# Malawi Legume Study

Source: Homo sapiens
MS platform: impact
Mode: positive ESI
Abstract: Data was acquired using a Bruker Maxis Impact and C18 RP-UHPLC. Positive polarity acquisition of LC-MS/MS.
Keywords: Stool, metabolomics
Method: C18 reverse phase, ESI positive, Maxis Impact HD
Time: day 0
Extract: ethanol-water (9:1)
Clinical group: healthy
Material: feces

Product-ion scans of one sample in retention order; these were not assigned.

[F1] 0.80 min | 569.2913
- S [30-100%]: 569.297
- M [5-30%]: 136.076 141.102 169.101 204.085 367.199 401.203 464.083 473.778 491.818

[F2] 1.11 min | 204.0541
- S [30-100%]: 188.072
- M [5-30%]: 143.072 146.061 162.978 163.023 170.056 176.984 180.926 189.081 199.964

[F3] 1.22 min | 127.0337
- S [30-100%]: 84.960
- M [5-30%]: 102.969 108.048 113.040

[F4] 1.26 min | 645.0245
- S [30-100%]: 138.017 150.998 186.078 271.085 291.004 306.840 437.268 483.035 525.803 545.023

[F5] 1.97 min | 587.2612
- S [30-100%]: 126.056 186.076 204.087 231.100
- M [5-30%]: 75.045 144.064 314.169 366.141 459.246 460.250

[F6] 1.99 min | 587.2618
- S [30-100%]: 126.053 138.056 186.076 204.087 366.139
- M [5-30%]: 144.067 205.087 231.098 344.184 459.245

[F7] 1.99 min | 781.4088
- S [30-100%]: 187.109 781.409
- M [5-30%]: 185.130 199.108 229.118 278.146 355.194 367.190 553.297 595.306

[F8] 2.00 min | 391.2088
- S [30-100%]: 187.109 199.108 201.124
- M [5-30%]: 141.104 171.111 188.108 229.118 255.137 297.172 367.201

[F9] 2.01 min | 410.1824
- S [30-100%]: 410.184
- M [5-30%]: 243.068 259.056 287.129 296.126 306.060 327.193 370.891 381.181 388.671

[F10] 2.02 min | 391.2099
- S [30-100%]: 187.108 367.195
- M [5-30%]: 171.111 181.097 188.113 199.108 201.126 229.119 277.161 355.200

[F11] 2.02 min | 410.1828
- S [30-100%]: 410.182
- M [5-30%]: 166.089 274.113 296.132 339.224 341.239 352.102 388.173 393.219 393.715

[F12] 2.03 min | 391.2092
- S [30-100%]: 187.107 229.118
- M [5-30%]: 169.094 171.113 181.097 188.112 199.111 201.121 349.190 367.202

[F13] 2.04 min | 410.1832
- S [30-100%]: 410.182
- M [5-30%]: 126.058 161.906 273.104 299.087 302.082 313.136 327.122 393.721 399.490

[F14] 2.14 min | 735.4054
- S [30-100%]: 371.196 735.403
- M [5-30%]: 126.051 141.099 169.098 186.081 266.151 274.138 337.222 733.374

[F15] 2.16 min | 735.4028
- S [30-100%]: 371.193 735.407
- M [5-30%]: 138.052 168.062 169.098 177.089 266.152 296.160 365.221 664.376

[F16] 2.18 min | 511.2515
- S [30-100%]: 126.056 186.075 204.086 288.152 385.208
- M [5-30%]: 143.118 144.065 171.113 270.150 486.254

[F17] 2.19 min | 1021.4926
- S [30-100%]: 144.067 385.208 656.363 1021.506
- M [5-30%]: 204.093 288.159 366.137 386.214 546.238 657.360

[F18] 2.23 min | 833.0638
- S [30-100%]: 293.014
- M [5-30%]: 294.015 295.011 311.023 563.041

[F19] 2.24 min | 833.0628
- S [30-100%]: 293.014
- M [5-30%]: 294.017 295.009 311.025 563.037

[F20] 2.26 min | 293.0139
- S [30-100%]: 293.012
- M [5-30%]: 96.043 110.071 125.137 177.019 195.005 201.879 217.969 220.193 231.155

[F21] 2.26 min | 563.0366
- S [30-100%]: 293.012
- M [5-30%]: 294.019 295.013 311.023

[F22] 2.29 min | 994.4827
- S [30-100%]: 204.091 314.165 994.472
- M [5-30%]: 212.137 229.156 299.109 371.192 524.732 525.206 681.316

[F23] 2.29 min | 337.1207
- S [30-100%]: 120.080 160.027 191.118 258.886 263.180 273.027 286.139 298.037 320.054 328.153

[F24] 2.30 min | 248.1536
- S [30-100%]: 119.053 155.120 225.094
- M [5-30%]: 84.082 112.110 113.070 179.083 207.084 226.094 229.201

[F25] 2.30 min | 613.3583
- S [30-100%]: 199.107 613.353
- M [5-30%]: 118.082 169.134 197.128 234.158 298.177 397.243 476.718 544.114

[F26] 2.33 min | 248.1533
- S [30-100%]: 225.092 248.154
- M [5-30%]: 84.082 131.052 155.119 197.097 226.096 229.204
- W [0-5%]: 112.110 179.088

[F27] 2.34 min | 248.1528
- S [30-100%]: 155.118 225.092 248.151
- M [5-30%]: 112.113 119.049 120.057 129.142 211.113 226.096 229.200

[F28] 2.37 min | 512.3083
- S [30-100%]: 397.246 512.306
- M [5-30%]: 169.132 171.114 199.107 215.138 282.048 297.202 298.181 397.200

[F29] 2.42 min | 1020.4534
- S [30-100%]: 213.123 1020.449
- M [5-30%]: 204.087 301.128 371.198 402.173 504.203 653.085 671.335 874.398

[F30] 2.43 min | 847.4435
- S [30-100%]: 245.118 847.443
- M [5-30%]: 86.096 166.134 173.128 201.121 314.210 415.185 586.329 603.339

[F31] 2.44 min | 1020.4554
- S [30-100%]: 213.122 371.190 874.399 1020.444
- M [5-30%]: 204.085 270.144 301.125 441.193 671.325 672.332

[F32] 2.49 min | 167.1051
- S [30-100%]: 84.960 143.998 167.106
- M [5-30%]: 102.974 109.070 124.084 125.988 138.997 151.013 162.011

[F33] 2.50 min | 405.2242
- S [30-100%]: 215.139 229.120 367.205
- M [5-30%]: 102.057 171.109 181.098 201.105 278.152 315.172 394.218

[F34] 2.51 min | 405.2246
- S [30-100%]: 201.125 215.142 367.197
- M [5-30%]: 141.102 169.099 171.113 181.098 199.107 229.116 252.134

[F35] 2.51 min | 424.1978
- S [30-100%]: 424.199
- M [5-30%]: 110.067 134.082 169.103 215.093 224.968 288.131 310.145 360.132 402.195

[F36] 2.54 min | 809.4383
- S [30-100%]: 215.140 367.201 809.440
- M [5-30%]: 126.054 169.097 199.109 204.089 339.206 581.336 582.355

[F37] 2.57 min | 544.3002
- S [30-100%]: 544.302
- M [5-30%]: 174.112 205.130 206.088 206.120 218.108 277.192 396.243 524.258
- W [0-5%]: 279.166

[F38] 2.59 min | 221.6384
- S [30-100%]: 107.049
- M [5-30%]: 100.076 121.064 139.097 146.059 192.174 197.089 201.099 206.122 207.123

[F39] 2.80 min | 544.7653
- S [30-100%]: 535.757 536.270 544.771
- M [5-30%]: 127.043 145.054 215.147 402.222 448.348 457.208 534.755

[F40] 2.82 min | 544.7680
- S [30-100%]: 535.756 536.269 544.767
- M [5-30%]: 161.136 215.141 346.887 448.328 457.221 457.711 536.767

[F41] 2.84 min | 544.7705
- S [30-100%]: 535.770 536.263
- M [5-30%]: 146.060 366.935 378.004 415.801 534.753 535.247 536.756 544.774

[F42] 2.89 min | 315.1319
- S [30-100%]: 149.061
- M [5-30%]: 105.035 112.088 150.064 170.036 235.081 263.082 289.978 299.259 304.031

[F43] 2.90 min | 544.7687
- S [30-100%]: 457.207 535.766 536.261 544.769
- M [5-30%]: 192.065 432.155 457.706 465.181 465.206 536.765

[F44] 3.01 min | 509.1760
- S [30-100%]: 241.098 255.113 283.108 301.121 459.139
- M [5-30%]: 242.101 284.115 315.136 333.148 477.146

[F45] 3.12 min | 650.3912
- S [30-100%]: 590.368 650.394
- M [5-30%]: 121.071 253.198 337.108 572.369 584.132 591.369 592.377 647.300

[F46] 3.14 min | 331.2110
- S [30-100%]: 331.209
- M [5-30%]: 329.192
- W [0-5%]: 164.043 240.089 252.085 264.940 290.899 301.122 320.109 321.932

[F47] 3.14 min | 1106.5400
- S [30-100%]: 1046.527 1106.540
- M [5-30%]: 182.116 253.197 901.557 1000.468 1047.476 1048.517 1049.541 1104.085

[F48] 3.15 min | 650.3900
- S [30-100%]: 574.373 592.384
- M [5-30%]: 161.132 180.112 255.214 337.101 545.341 593.395 634.399 650.390

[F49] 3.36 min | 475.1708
- S [30-100%]: 299.140 475.175
- M [5-30%]: 158.996 211.124 212.136 225.102 239.115 271.142 300.142 301.140

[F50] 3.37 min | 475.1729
- S [30-100%]: 299.140 300.143 475.172
- M [5-30%]: 140.068 197.106 211.087 225.102 239.082 240.116 271.148

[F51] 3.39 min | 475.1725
- S [30-100%]: 299.139
- M [5-30%]: 135.045 145.098 175.075 212.133 239.114 271.153 300.152 301.136 311.093

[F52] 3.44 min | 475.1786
- S [30-100%]: 299.138 475.174
- M [5-30%]: 85.026 211.122 225.100 271.146 300.146 301.147 379.149 384.042

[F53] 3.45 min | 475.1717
- S [30-100%]: 299.139 475.178
- M [5-30%]: 117.997 225.110 299.076 300.145
- W [0-5%]: 171.111 226.115 240.120 429.272

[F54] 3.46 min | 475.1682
- S [30-100%]: 299.139 475.169
- M [5-30%]: 224.103 240.124 286.125 300.143 301.150
- W [0-5%]: 195.107 363.057 421.318

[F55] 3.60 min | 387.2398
- S [30-100%]: 353.245 371.259 387.236
- M [5-30%]: 157.103 197.130 211.146 270.189 285.189 299.203 335.237

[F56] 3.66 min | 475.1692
- S [30-100%]: 299.139
- M [5-30%]: 178.139 181.124 240.074 265.166 300.141 314.200 362.088 402.993 418.959

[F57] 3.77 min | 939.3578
- S [30-100%]: 299.139 475.172 777.292
- M [5-30%]: 255.095 300.141 461.189 572.298 601.268 725.209 803.714

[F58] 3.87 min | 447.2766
- S [30-100%]: 83.087 121.105 135.115 185.072 227.125 268.973 299.067 334.740 361.246 393.165

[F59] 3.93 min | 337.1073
- S [30-100%]: 337.110
- M [5-30%]: 128.956 188.894 205.122 237.906 245.072 276.059 292.124 296.973 331.219

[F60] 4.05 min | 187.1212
- S [30-100%]: 187.123
- M [5-30%]: 84.959 144.064 153.955 161.986 177.021 179.991 181.951 181.975 185.002
